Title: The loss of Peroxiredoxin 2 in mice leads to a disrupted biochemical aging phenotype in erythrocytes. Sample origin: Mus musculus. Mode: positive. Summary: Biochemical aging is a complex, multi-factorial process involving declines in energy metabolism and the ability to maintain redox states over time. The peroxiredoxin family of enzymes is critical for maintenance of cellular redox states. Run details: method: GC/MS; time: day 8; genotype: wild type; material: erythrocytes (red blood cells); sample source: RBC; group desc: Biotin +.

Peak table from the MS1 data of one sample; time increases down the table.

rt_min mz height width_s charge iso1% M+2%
15.77 284.2 7.5e4 4 - - -
15.77 145.7 7.0e4 1 - - -
15.78 96.6 8.2e4 3 - - -
15.78 204.5 1.2e5 6 - - -
15.78 103.1 6.3e4 4 - - -
15.78 105.1 6.2e4 1 - - -
15.79 204.0 1.2e5 3 - - -
15.79 324.4 7.8e4 2 - - -
15.80 221.4 8.2e4 2 - - -
15.80 69.1 6.2e4 2 - - -
15.80 339.8 7.8e4 2 - - -
15.80 197.1 9.4e4 1 - - -
15.81 268.1 7.3e4 4 - - -
15.81 295.0 9.2e4 2 - - -
15.81 162.9 7.6e4 4 - - -
15.82 267.7 8.0e4 2 - - -
15.82 239.1 6.7e4 2 - - -
15.82 205.3 1.5e5 7 - - -
15.82 428.8 1.1e5 1 - - -
15.82 279.2 8.1e4 2 - - -
15.82 89.3 7.1e4 2 - - -
15.83 72.4 2.9e5 5 - - -
15.83 326.4 9.3e4 4 - - -
15.83 95.4 8.9e4 2 - - -
15.83 250.0 6.2e4 2 - - -
15.83 220.2 7.3e4 1 - - -
15.84 190.5 1.3e5 1 - - -
15.84 204.1 1.2e5 1 - - -
15.84 280.2 1.5e5 4 - - -
15.84 415.1 1.4e5 2 - - -
15.84 96.6 6.4e4 1 - - -
15.86 116.8 7.2e4 1 - - -
15.86 179.1 6.9e4 2 - - -
15.87 223.1 8.3e4 4 - - -
15.87 340.4 1.5e5 2 - - -
15.87 313.0 6.3e4 1 - - -
15.87 253.1 9.2e4 6 - - -
15.87 134.1 7.7e4 2 - - -
15.87 427.9 6.8e4 1 - - -
15.87 81.1 6.4e4 2 - - -
15.88 176.8 8.4e4 2 - - -
15.88 149.1 8.4e4 3 - - -
15.88 325.9 1.1e5 2 - - -
15.88 194.2 1.0e5 4 - - -
15.88 239.1 6.4e4 2 - - -
15.89 268.1 8.0e4 3 - - -
15.89 399.1 7.1e4 5 - - -
15.89 134.5 7.0e4 1 - - -
15.89 103.1 6.9e4 4 - - -
15.89 238.8 6.1e4 2 - - -
15.90 489.2 7.0e4 2 - - -
15.90 329.2 6.4e4 1 - - -
15.90 251.1 1.3e5 6 - - -
15.90 284.2 6.4e4 3 - - -
15.91 339.2 8.8e4 1 - - -
15.91 431.2 6.5e4 1 - - -
15.91 428.4 6.4e4 2 - - -
15.91 96.9 9.0e4 1 - - -
15.91 356.1 8.4e4 4 - - -
15.91 340.1 8.1e4 2 - - -
15.91 312.4 7.4e4 4 - - -
15.92 221.8 6.9e4 4 - - -
15.92 95.2 7.5e4 2 - - -
15.93 89.1 8.1e4 2 - - -
15.93 115.0 7.6e4 2 - - -
15.93 310.7 7.6e4 1 - - -
15.93 71.1 6.1e4 3 - - -
15.94 146.2 1.1e5 3 - - -
15.94 204.2 1.0e5 2 - - -
15.94 219.1 8.1e4 3 - - -
15.94 77.1 7.5e4 6 - - -
15.94 145.7 8.5e4 3 - - -
15.94 121.1 7.3e4 3 - - -
15.94 203.2 7.1e4 1 - - -
15.95 311.3 2.1e5 3 - - -
15.95 269.1 1.0e5 1 - - -
15.95 57.1 7.6e4 3 - - -
15.95 179.1 7.4e4 5 - - -
15.95 431.0 7.3e4 2 - - -
15.95 248.4 6.3e4 3 - - -
15.96 72.1 1.7e5 4 - - -
15.96 195.1 8.5e4 4 - - -
15.96 55.2 6.9e4 4 - - -
15.97 197.1 9.1e4 2 - - -
15.97 279.6 8.7e4 4 - - -
15.98 329.1 7.4e4 2 - - -
15.98 164.1 6.4e4 1 - - -
15.98 190.2 8.0e4 3 - - -
15.99 340.3 8.1e4 4 - - -
15.99 401.2 7.6e4 2 1 42 -
15.99 265.1 1.6e5 14 - - -
16.00 415.2 9.8e4 3 - - -
16.00 297.3 7.0e4 1 - - -
16.00 430.1 1.0e5 3 - - -
16.00 383.2 7.8e4 1 - - -
16.00 417.1 7.4e4 2 - - -
16.00 327.5 7.6e4 1 - - -
16.01 96.6 1.5e5 1 - - -
16.01 58.9 6.6e4 2 - - -
16.01 416.0 6.4e4 2 - - -
16.01 205.4 1.9e5 5 - - -
16.02 339.4 9.5e4 4 - - -
16.02 279.2 8.3e4 5 - - -
16.02 146.4 1.2e5 1 - - -
16.02 489.3 6.4e4 2 - - -
16.03 344.0 7.0e4 2 - - -
16.03 194.3 1.1e5 3 - - -
16.04 429.0 1.4e5 5 - - -
16.04 265.0 1.2e5 4 - - -
16.04 177.1 1.2e5 2 - - -
16.04 328.1 8.4e4 2 - - -
16.04 269.1 8.1e4 1 - - -
16.04 117.0 6.5e4 3 - - -
16.05 204.2 7.5e4 3 - - -
16.05 192.1 2.3e5 2 - - -
16.05 190.2 8.6e4 2 - - -
16.05 75.1 2.0e5 21 - - -
16.05 163.0 9.0e4 1 - - -
16.05 81.2 6.2e4 1 - - -
16.06 149.1 1.1e5 2 - - -
16.06 356.2 9.3e4 2 - - -
16.06 87.1 7.8e4 1 - - -
16.06 267.1 2.4e5 13 - - -
16.06 205.1 1.7e5 3 - - -
16.06 96.8 6.9e4 2 - - -
16.07 189.2 9.4e4 1 - - -
16.07 179.1 7.9e4 1 - - -
16.07 266.2 7.5e4 2 - - -
16.07 221.2 2.5e5 3 1 27 -
16.07 131.1 8.5e4 3 - - -
16.09 219.6 6.8e4 3 - - -
16.09 78.2 6.2e4 2 - - -
16.10 222.4 6.5e4 2 - - -
16.10 280.5 2.7e5 1 - - -
16.10 415.1 1.3e5 3 - - -
16.10 401.1 9.5e4 7 - - -
16.10 417.2 8.1e4 1 1 30 -
16.10 117.1 7.8e4 2 - - -
16.10 252.2 7.8e4 2 - - -
16.10 295.2 6.3e4 3 - - -
16.10 103.2 6.2e4 1 - - -
16.10 249.1 1.3e5 4 - - -
16.10 269.0 9.9e4 3 - - -
16.11 343.1 1.5e5 3 - - -
16.11 148.9 8.6e4 4 - - -
16.11 197.2 8.2e4 2 - - -
16.11 252.7 7.3e4 2 - - -
16.11 357.2 6.5e4 4 - - -
16.12 265.1 1.8e5 4 - - -
16.12 328.1 6.7e4 6 - - -
16.12 255.2 6.5e4 2 - - -
16.12 430.0 1.2e5 2 - - -
16.12 116.8 7.6e4 3 - - -
16.12 284.2 7.6e4 4 - - -
16.13 205.6 2.1e5 1 - - -
16.13 193.7 8.5e4 2 - - -
16.13 96.8 7.8e4 3 - - -
16.13 268.1 8.5e4 4 - - -
16.13 398.7 8.2e4 2 1 36 -
16.13 88.7 7.9e4 2 - - -
16.13 163.1 7.1e4 2 - - -
16.14 190.3 1.1e5 2 - - -
16.14 119.1 9.7e4 9 - - -
16.14 204.9 9.7e4 7 - - -
16.14 204.2 9.1e4 3 - - -
16.14 203.3 7.5e4 6 - - -
16.15 131.1 8.2e4 7 - - -
16.15 145.0 8.0e4 4 - - -
16.16 89.0 9.5e4 1 - - -
16.16 132.2 1.0e5 1 - - -
16.17 72.0 1.3e5 5 - - -
16.17 205.2 1.8e5 4 - - -
16.17 134.1 1.3e5 1 - - -
16.17 220.2 1.1e5 1 - - -
16.18 149.2 9.2e4 3 - - -
16.18 219.1 7.3e4 5 - - -
16.18 72.4 2.2e5 1 - - -
16.18 315.2 7.5e4 2 1 22 -
16.19 220.6 7.9e4 3 - - -
16.19 178.0 7.2e4 1 - - -
16.19 339.3 7.0e4 3 - - -
16.19 279.2 1.1e5 2 - - -
16.19 81.1 6.5e4 3 - - -
16.19 161.1 6.2e4 1 - - -
16.20 266.0 7.9e4 1 - - -
16.20 195.2 7.6e4 2 - - -
16.20 340.0 6.9e4 9 - - -
16.20 146.3 1.3e5 1 - - -
16.20 117.0 6.3e4 2 - - -
16.20 296.2 6.3e4 2 1 24 -
16.21 340.7 2.8e5 2 - - -
16.21 326.7 1.5e5 1 - - -
16.21 190.2 7.0e4 3 - - -
16.21 204.2 9.8e4 1 - - -
16.22 96.0 2.7e5 6 - - -
16.22 72.4 2.4e5 1 - - -
16.23 220.5 7.2e4 2 - - -
16.23 401.2 6.4e4 2 - - -
16.23 354.4 1.0e5 1 - - -
16.23 163.0 9.0e4 7 1 13 -
16.23 266.5 8.6e4 1 - - -
16.23 74.8 7.1e4 3 - - -
16.23 400.3 6.1e4 1 - - -
16.24 146.1 8.1e4 4 - - -
16.24 399.3 7.3e4 2 - - -
16.24 145.1 6.5e4 2 - - -
16.24 340.1 9.3e4 2 - - -
16.24 431.1 8.2e4 1 - - -
16.25 206.2 2.6e5 3 - - -
16.25 179.1 8.1e4 2 - - -
16.25 189.2 7.0e4 4 - - -
16.25 149.0 9.1e4 3 - - -
16.26 134.7 7.8e4 2 - - -
16.26 131.5 6.9e4 2 - - -
16.26 222.2 6.5e4 1 - - -
16.26 293.0 6.5e4 1 - - -
16.26 429.1 1.8e5 5 - - -
16.26 204.2 9.2e4 2 - - -
16.27 194.0 1.2e5 2 - - -
16.27 149.4 7.0e4 2 - - -
16.28 96.4 1.2e5 2 - - -
16.28 190.6 1.1e5 2 - - -
16.28 133.9 8.0e4 2 - - -
16.29 268.9 7.6e4 2 - - -
16.29 132.1 6.3e4 4 - - -
16.29 72.3 2.3e5 2 - - -
16.30 103.1 1.1e5 2 - - -
16.30 327.9 8.3e4 3 - - -
16.30 118.8 6.7e4 3 - - -
16.30 280.5 2.1e5 2 - - -
16.30 205.9 2.0e5 3 - - -
16.30 148.1 1.3e5 5 - - -
16.30 415.1 1.3e5 3 - - -
16.30 324.5 9.8e4 4 - - -
16.30 210.2 7.6e4 6 - - -
16.30 357.1 7.1e4 2 - - -
16.31 194.1 8.6e4 4 - - -
16.31 265.1 1.3e5 5 - - -
16.31 269.2 7.1e4 2 - - -
16.31 401.1 7.0e4 2 - - -
16.32 203.1 7.6e4 1 - - -
16.32 218.7 6.1e4 4 - - -
16.32 197.2 1.1e5 4 - - -
16.32 279.5 9.8e4 3 - - -
16.32 179.0 8.0e4 2 - - -
16.33 340.2 1.2e5 1 - - -
16.33 134.0 6.9e4 2 - - -
16.33 204.7 9.3e4 3 - - -
16.33 285.0 7.6e4 1 - - -
16.34 71.3 6.3e4 4 - - -
16.34 95.6 8.9e4 1 - - -
16.34 278.2 6.5e4 2 - - -
16.35 325.6 7.6e4 1 - - -
16.35 176.3 6.1e4 2 - - -
16.35 284.2 6.8e4 2 - - -
16.36 72.3 1.6e5 2 - - -
16.36 220.8 8.7e4 2 - - -
16.36 196.8 7.9e4 1 - - -
16.36 223.1 7.3e4 2 - - -
16.36 431.2 8.1e4 1 - - -
16.36 130.7 7.1e4 2 - - -
16.36 132.2 6.2e4 3 - - -
16.37 146.3 1.0e5 2 - - -
16.37 399.1 7.5e4 3 - - -
16.37 278.6 6.6e4 1 - - -
16.37 174.4 6.7e4 1 - - -
16.37 249.0 1.2e5 2 - - -
16.37 415.2 7.5e4 3 - - -
16.37 295.1 6.7e4 3 - - -
16.38 326.1 1.1e5 1 - - -
16.38 401.1 8.1e4 2 - - -
16.39 503.2 7.1e4 1 - - -
16.39 76.8 7.0e4 1 - - -
16.39 134.1 1.1e5 1 - - -
16.39 190.4 9.8e4 3 - - -
16.39 309.4 7.1e4 1 - - -
16.40 310.0 6.7e4 4 - - -
16.40 219.2 6.3e4 1 - - -
16.40 57.1 6.3e4 4 - - -
16.40 55.2 9.2e4 2 - - -
16.40 71.6 8.0e4 2 - - -
16.40 128.8 6.4e4 1 - - -
16.40 145.1 7.3e4 2 - - -
16.40 339.2 7.2e4 1 - - -
16.41 310.6 1.4e5 3 - - -
16.41 148.1 1.4e5 5 - - -
16.41 67.1 6.4e4 2 - - -
16.41 129.3 8.9e4 2 - - -
16.41 431.0 6.2e4 1 - - -
16.42 253.2 8.9e4 2 - - -
16.42 97.0 7.8e4 4 - - -
16.42 188.7 6.4e4 2 - - -
16.42 132.6 1.6e5 2 - - -
16.42 328.1 7.0e4 2 - - -
16.42 145.9 1.0e5 2 - - -
16.42 431.1 7.5e4 2 - - -
16.43 197.2 9.1e4 5 - - -
16.43 340.0 7.6e4 3 - - -
16.43 489.1 6.3e4 2 - - -
16.43 264.9 1.1e5 4 - - -
16.44 266.1 1.1e5 2 - - -
16.44 77.0 9.5e4 2 - - -
16.45 206.1 2.2e5 1 - - -
16.46 355.1 2.2e5 9 - - -
16.46 251.0 9.7e4 7 - - -
16.46 279.1 7.2e4 8 - - -
16.46 220.1 7.1e4 2 - - -
16.47 280.3 1.7e5 3 - - -
16.47 248.9 1.3e5 1 - - -
16.47 119.0 1.2e5 2 - - -
16.47 210.2 9.0e4 3 - - -
16.47 97.0 8.5e4 1 - - -
16.47 71.3 7.7e4 3 - - -
16.47 189.1 6.7e4 3 - - -
16.48 149.1 1.6e5 2 - - -
16.48 430.2 1.2e5 7 - - -
16.48 401.1 8.4e4 1 - - -
16.48 250.7 7.1e4 2 - - -
16.48 135.4 7.5e4 1 - - -
16.49 293.2 6.6e4 2 - - -
16.49 339.3 7.6e4 2 - - -
16.49 416.2 6.8e4 2 - - -
16.49 399.0 6.5e4 4 - - -
16.50 205.3 2.8e5 3 - - -
16.50 191.2 2.4e5 1 - - -
16.50 222.2 6.9e4 1 - - -
16.51 57.2 7.6e4 3 - - -
16.52 249.1 1.5e5 2 1 27 -
16.52 219.1 8.5e4 2 - - -
16.52 194.1 8.6e4 1 - - -
16.52 121.1 6.4e4 1 - - -
16.52 146.1 1.1e5 4 - - -
16.52 132.6 1.0e5 3 - - -
16.52 117.1 1.0e5 1 - - -
16.52 279.6 7.3e4 4 - - -
16.52 163.0 6.6e4 6 - - -
16.53 268.1 9.6e4 6 - - -
16.53 131.1 6.2e4 2 - - -
16.53 179.2 6.1e4 4 - - -
16.54 340.4 1.3e5 6 - - -
16.54 430.5 7.6e4 2 - - -
16.54 337.4 6.1e4 1 - - -
16.55 265.2 1.5e5 3 - - -
16.55 203.1 7.2e4 2 - - -
16.55 204.6 1.0e5 7 - - -
16.56 190.3 1.0e5 1 - - -
16.56 279.8 1.2e5 2 - - -
16.56 178.2 7.0e4 2 - - -
16.57 430.2 1.3e5 1 - - -
16.57 146.7 2.8e5 1 - - -
16.57 192.1 1.7e5 16 - - -
16.57 105.0 8.2e4 1 - - -
16.57 251.2 6.5e4 3 - - -
16.57 339.5 6.2e4 3 - - -
16.58 415.1 1.1e5 8 - - -
16.58 197.2 8.7e4 1 - - -
16.58 134.3 6.6e4 2 - - -
16.58 268.9 6.6e4 3 - - -
16.59 135.1 1.7e5 6 - - -
16.59 103.1 7.2e4 1 - - -
16.59 118.8 6.7e4 2 - - -
16.59 266.4 1.0e5 2 - - -
16.59 146.0 7.3e4 2 - - -
16.59 340.0 9.8e4 3 - - -
16.59 264.8 9.5e4 7 - - -
16.61 203.3 7.9e4 3 - - -
16.61 222.2 7.5e4 2 - - -
16.61 431.0 7.5e4 2 - - -
16.61 415.4 8.2e4 3 - - -
16.61 96.7 7.4e4 4 - - -
16.61 489.3 6.4e4 3 - - -
16.61 284.2 6.1e4 3 - - -
16.62 340.4 1.1e5 2 - - -
16.62 278.6 7.7e4 5 - - -
16.62 416.2 6.4e4 1 - - -
16.62 72.3 2.1e5 2 - - -
16.62 146.4 1.2e5 2 - - -
16.62 103.1 6.3e4 3 - - -
16.62 295.0 6.1e4 1 - - -
16.62 327.1 2.0e5 8 - - -
16.62 250.3 6.5e4 4 - - -
16.63 220.7 7.7e4 2 - - -
16.63 293.1 6.8e4 2 - - -
16.63 190.3 9.3e4 2 - - -
16.64 115.0 6.7e4 3 - - -
16.64 251.0 8.7e4 3 - - -
16.64 204.1 1.1e5 1 - - -
16.64 197.2 1.1e5 1 - - -
16.65 265.2 1.4e5 3 - - -
16.65 189.0 7.0e4 3 - - -
16.66 177.1 1.2e5 11 - - -
16.66 326.2 1.2e5 2 - - -
16.66 220.3 7.3e4 1 - - -
16.66 354.6 7.7e4 3 - - -
16.67 280.0 1.4e5 2 - - -
16.67 430.2 1.0e5 5 - - -
16.67 269.1 8.8e4 1 - - -
16.67 280.5 2.3e5 2 - - -
16.67 266.1 7.4e4 3 - - -
16.67 284.2 6.4e4 3 - - -
